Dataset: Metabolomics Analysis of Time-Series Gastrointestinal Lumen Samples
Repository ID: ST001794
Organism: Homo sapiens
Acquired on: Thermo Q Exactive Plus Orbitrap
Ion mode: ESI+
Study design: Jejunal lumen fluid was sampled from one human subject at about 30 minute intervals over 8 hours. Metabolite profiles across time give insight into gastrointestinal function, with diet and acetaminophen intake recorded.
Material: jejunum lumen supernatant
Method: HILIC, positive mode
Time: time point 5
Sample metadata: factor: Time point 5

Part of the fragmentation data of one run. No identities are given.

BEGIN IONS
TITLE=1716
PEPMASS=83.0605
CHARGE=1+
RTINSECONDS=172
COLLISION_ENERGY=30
83.061 100
56.050 2
END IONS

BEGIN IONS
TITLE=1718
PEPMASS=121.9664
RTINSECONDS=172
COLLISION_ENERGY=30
107.073 50
81.070 41
79.054 100
END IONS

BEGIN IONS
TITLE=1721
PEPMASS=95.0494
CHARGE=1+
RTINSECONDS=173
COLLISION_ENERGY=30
95.050 100
67.054 22
END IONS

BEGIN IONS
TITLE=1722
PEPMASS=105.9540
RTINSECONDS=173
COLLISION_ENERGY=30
64.927 100
END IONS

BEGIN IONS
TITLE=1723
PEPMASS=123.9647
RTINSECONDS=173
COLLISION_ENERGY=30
83.061 100
END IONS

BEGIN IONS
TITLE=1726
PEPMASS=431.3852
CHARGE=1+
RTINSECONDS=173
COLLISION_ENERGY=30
419.709 47
400.226 44
208.110 38
118.983 50
95.086 97
81.070 100
END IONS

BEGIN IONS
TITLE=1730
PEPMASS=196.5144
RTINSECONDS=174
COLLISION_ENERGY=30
95.086 98
84.044 99
81.070 100
END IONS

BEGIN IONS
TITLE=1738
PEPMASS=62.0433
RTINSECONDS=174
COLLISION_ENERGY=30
62.043 100
62.037 55
END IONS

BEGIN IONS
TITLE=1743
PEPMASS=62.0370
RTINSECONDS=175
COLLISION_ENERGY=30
62.043 100
62.037 58
END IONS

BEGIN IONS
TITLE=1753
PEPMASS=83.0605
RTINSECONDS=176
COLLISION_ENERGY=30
83.060 100
56.050 2
END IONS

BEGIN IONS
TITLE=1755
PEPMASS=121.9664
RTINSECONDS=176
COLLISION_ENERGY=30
107.073 49
81.070 60
79.054 100
END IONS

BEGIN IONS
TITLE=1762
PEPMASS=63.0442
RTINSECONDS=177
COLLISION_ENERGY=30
63.044 100
52.279 2
51.506 2
END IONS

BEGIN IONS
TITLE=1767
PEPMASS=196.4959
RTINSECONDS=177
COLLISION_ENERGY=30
95.086 83
84.045 100
81.070 87
END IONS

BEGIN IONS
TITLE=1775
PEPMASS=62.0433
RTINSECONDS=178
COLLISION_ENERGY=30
62.043 100
62.037 66
END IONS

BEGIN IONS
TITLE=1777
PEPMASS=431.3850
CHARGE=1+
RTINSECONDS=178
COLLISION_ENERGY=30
283.101 50
107.885 48
95.086 100
90.048 53
82.952 48
81.070 74
END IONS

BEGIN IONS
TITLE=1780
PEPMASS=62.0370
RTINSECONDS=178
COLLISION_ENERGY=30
62.043 100
62.037 71
END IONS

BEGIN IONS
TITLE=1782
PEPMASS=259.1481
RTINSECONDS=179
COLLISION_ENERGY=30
126.608 100
109.051 88
END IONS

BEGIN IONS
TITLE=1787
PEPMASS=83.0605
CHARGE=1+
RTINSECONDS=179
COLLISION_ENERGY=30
83.061 100
56.050 2
END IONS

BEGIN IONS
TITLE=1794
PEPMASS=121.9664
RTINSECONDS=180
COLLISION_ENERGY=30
107.073 53
81.070 58
79.054 100
END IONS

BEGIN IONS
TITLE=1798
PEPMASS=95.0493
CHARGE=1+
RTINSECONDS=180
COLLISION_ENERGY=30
95.049 100
67.054 57
END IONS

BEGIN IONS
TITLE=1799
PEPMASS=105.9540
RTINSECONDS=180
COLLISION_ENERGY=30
64.928 100
END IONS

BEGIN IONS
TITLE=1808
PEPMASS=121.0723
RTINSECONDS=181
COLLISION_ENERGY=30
103.914 100
END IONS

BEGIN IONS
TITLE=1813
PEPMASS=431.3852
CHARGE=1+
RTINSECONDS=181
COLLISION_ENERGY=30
201.474 56
95.086 100
81.070 61
67.784 41
65.137 47
64.945 41
62.508 41
61.662 37
54.578 48
END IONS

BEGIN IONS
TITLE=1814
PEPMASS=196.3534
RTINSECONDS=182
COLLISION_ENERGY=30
95.086 84
84.045 100
81.070 79
END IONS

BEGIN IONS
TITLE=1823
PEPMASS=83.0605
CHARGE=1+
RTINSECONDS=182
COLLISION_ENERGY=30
83.061 100
56.050 2
END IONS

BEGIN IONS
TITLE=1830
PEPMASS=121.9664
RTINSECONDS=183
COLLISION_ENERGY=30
107.073 55
81.070 58
79.054 100
END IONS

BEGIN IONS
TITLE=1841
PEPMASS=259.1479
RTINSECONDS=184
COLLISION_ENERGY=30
247.682 100
123.258 80
92.471 79
88.410 94
END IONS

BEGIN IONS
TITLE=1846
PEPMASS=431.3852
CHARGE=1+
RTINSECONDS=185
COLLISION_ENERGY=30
386.171 42
304.180 57
107.086 42
95.086 65
81.070 100
67.055 55
62.031 37
56.989 41
END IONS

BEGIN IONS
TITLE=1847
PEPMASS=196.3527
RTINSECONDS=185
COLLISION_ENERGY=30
95.086 85
84.044 100
81.070 86
END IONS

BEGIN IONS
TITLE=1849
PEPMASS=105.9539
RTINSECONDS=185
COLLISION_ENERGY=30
64.928 100
END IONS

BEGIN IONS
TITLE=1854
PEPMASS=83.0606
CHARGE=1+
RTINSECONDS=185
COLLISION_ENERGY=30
83.061 100
56.050 2
END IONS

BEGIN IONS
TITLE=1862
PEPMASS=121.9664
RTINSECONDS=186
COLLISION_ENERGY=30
81.070 44
79.054 100
END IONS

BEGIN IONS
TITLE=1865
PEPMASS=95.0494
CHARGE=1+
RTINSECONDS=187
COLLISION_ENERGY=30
95.050 100
67.054 29
END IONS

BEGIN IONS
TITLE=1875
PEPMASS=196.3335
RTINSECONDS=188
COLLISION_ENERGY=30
95.086 90
84.045 100
81.070 96
END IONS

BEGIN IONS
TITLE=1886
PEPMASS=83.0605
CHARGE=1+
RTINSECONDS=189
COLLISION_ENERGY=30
83.061 100
56.050 2
END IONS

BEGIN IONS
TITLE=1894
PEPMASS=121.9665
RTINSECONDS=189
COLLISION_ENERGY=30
81.070 67
79.054 100
END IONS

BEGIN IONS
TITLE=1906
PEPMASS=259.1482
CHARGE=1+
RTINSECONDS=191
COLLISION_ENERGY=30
241.965 64
222.490 63
199.597 73
199.579 100
187.503 55
181.378 71
135.211 57
121.303 67
113.422 60
72.257 66
71.456 56
59.003 53
END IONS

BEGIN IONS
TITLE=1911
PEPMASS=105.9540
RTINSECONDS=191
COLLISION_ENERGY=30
64.928 100
END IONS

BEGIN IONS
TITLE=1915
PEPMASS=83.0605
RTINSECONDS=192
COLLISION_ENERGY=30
83.061 100
56.050 2
END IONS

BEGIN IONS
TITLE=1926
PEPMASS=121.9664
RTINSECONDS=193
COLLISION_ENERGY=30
107.073 48
81.070 38
79.054 100
END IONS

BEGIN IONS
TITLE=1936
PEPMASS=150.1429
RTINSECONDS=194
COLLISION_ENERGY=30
150.143 28
91.069 100
60.081 8
END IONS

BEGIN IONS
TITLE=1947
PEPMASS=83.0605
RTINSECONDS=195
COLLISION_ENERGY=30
83.061 100
56.050 2
END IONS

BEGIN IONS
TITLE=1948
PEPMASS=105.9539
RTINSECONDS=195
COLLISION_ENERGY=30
64.927 100
END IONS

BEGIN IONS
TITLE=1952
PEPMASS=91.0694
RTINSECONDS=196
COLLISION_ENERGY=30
91.069 100
63.117 2
END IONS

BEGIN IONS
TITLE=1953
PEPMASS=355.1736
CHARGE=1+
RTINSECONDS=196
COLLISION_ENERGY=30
355.173 100
173.110 1
141.187 1
91.057 1
END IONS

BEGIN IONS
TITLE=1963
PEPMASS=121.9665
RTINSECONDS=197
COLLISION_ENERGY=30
107.073 52
81.070 59
79.054 100
END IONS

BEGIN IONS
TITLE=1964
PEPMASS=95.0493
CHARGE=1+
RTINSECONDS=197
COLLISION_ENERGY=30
95.049 89
67.055 100
END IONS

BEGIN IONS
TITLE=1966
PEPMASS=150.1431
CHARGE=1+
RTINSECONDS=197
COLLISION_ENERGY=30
150.143 28
91.069 100
60.081 8
END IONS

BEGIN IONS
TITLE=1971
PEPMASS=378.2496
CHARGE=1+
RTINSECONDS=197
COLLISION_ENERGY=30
201.861 100
129.004 84
106.920 84
87.452 82
76.189 89
75.816 100
55.691 82
END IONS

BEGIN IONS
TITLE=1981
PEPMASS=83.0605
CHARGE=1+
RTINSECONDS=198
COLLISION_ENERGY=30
83.060 100
56.050 2
END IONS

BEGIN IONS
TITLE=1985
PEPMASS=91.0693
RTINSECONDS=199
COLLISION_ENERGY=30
91.069 100
END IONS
